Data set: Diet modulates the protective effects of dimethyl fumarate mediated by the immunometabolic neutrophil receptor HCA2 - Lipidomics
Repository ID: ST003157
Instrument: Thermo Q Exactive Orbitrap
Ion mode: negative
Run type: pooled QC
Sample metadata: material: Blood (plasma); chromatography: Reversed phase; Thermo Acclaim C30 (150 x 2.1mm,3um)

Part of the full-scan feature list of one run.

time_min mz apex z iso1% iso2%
9.15 2385.659 1.6e6 1 143 103
9.15 1706.050 1.1e6 1 99 64
9.15 576.276 9.4e5 - - -
9.15 846.586 8.8e5 1 55 -
9.15 2367.685 7.5e5 1 142 -
9.15 962.504 6.9e5 1 56 -
9.15 743.487 6.2e5 1 54 -
9.15 1016.478 5.8e5 - - -
9.15 2453.644 5.7e5 1 124 93
9.15 293.176 4.2e5 - - -
9.22 870.548 7.4e6 1 50 16
9.22 948.491 2.0e6 1 54 -
9.22 802.499 1.6e6 1 41 12
9.22 2343.685 1.3e6 1 150 -
9.22 1696.096 1.0e6 1 109 50
9.22 792.528 6.2e5 1 37 56
9.22 749.581 5.9e5 1 36 -
9.22 819.550 4.9e5 1 51 -
9.22 1775.041 4.6e5 - - -
9.27 767.558 9.2e6 - - -
9.27 1586.134 6.3e6 1 96 46
9.27 738.508 3.2e6 1 45 14
9.27 822.529 1.9e6 1 47 15
9.27 2411.673 9.1e5 1 131 96
9.27 2370.702 7.5e5 1 61 31
9.33 828.576 6.1e7 1 50 15
9.33 768.557 8.6e6 1 40 9
9.33 1654.124 1.8e6 1 113 56
9.33 1612.147 1.6e6 1 82 38
9.33 438.098 1.5e6 1 25 -
9.33 938.536 1.3e6 1 55 20
9.33 1722.112 7.8e5 1 98 47
9.33 1680.140 6.8e5 1 83 -
9.33 2438.694 4.9e5 1 67 -
9.39 896.564 3.0e6 1 49 15
9.39 974.507 7.0e5 1 55 24
9.39 1042.494 5.6e5 1 45 -
9.44 835.535 2.3e6 1 51 15
9.44 764.524 2.1e6 1 47 -
9.44 964.552 1.2e6 1 54 -
9.44 864.578 7.6e5 - - -
9.44 1006.524 5.9e5 1 55 -
9.44 1032.540 5.0e5 - - -
9.49 780.520 2.2e6 1 51 -
9.54 1001.568 7.0e5 1 44 -
9.54 1623.152 6.8e5 1 87 41
9.57 865.592 4.8e6 1 59 16
9.57 1618.195 2.1e6 1 92 45
9.57 933.580 1.8e6 1 45 17
9.57 714.509 1.6e6 1 48 -
9.57 1555.162 1.4e6 1 97 44
9.57 943.535 1.2e6 1 46 21
9.57 806.534 1.0e6 1 48 -
9.57 1011.522 7.6e5 1 56 25
9.57 2371.796 6.7e5 - - -
9.57 957.550 4.5e5 - - -
9.63 797.605 1.4e8 1 46 13
9.63 852.576 3.4e7 1 51 22
9.63 737.584 2.1e7 1 41 10
9.63 796.599 9.0e6 - - -
9.63 1550.208 6.3e6 1 86 39
9.63 792.556 2.6e6 1 58 -
9.63 1605.179 2.3e6 1 96 57
9.63 1581.179 2.2e6 1 85 48
9.63 736.577 1.6e6 - - -
9.63 811.620 1.4e6 1 51 -
9.63 836.581 1.0e6 1 56 16
9.63 1673.167 8.6e5 1 84 58
9.63 1649.167 7.4e5 1 74 45
9.63 2303.808 7.3e5 - - -
9.63 1549.202 7.1e5 - - -
9.63 787.576 5.8e5 1 35 34
9.63 841.630 4.1e5 1 54 -
9.68 885.550 1.3e8 1 51 16
9.68 1638.153 5.3e6 1 97 52
9.68 953.538 4.9e6 1 54 17
9.68 1772.106 1.7e6 1 119 96
9.68 790.562 1.5e6 1 51 -
9.68 1706.142 1.4e6 1 101 58
9.68 985.475 1.4e6 1 52 23
9.68 1669.127 1.4e6 1 102 65
9.68 1693.127 1.3e6 1 98 77
9.68 920.564 1.2e6 1 51 -
9.68 1637.152 9.6e5 - - -
9.68 2390.748 7.7e5 1 137 85
9.68 1794.085 7.6e5 1 107 61
9.68 2525.709 6.8e5 1 90 79
9.68 2547.683 5.8e5 1 83 56
9.68 1636.150 5.3e5 - - -
9.68 1737.113 5.1e5 1 71 81
9.68 1761.112 4.6e5 1 96 73
9.74 746.514 1.6e6 1 48 -
9.74 1021.525 1.1e6 1 53 18
9.74 740.523 1.1e6 1 49 -
9.74 862.597 5.2e5 1 53 -
9.74 1053.463 4.9e5 1 58 -
9.81 878.593 5.0e6 1 52 17
9.81 810.567 1.7e6 1 49 16
9.81 794.569 5.7e5 - - -
9.81 756.519 5.1e5 1 35 -
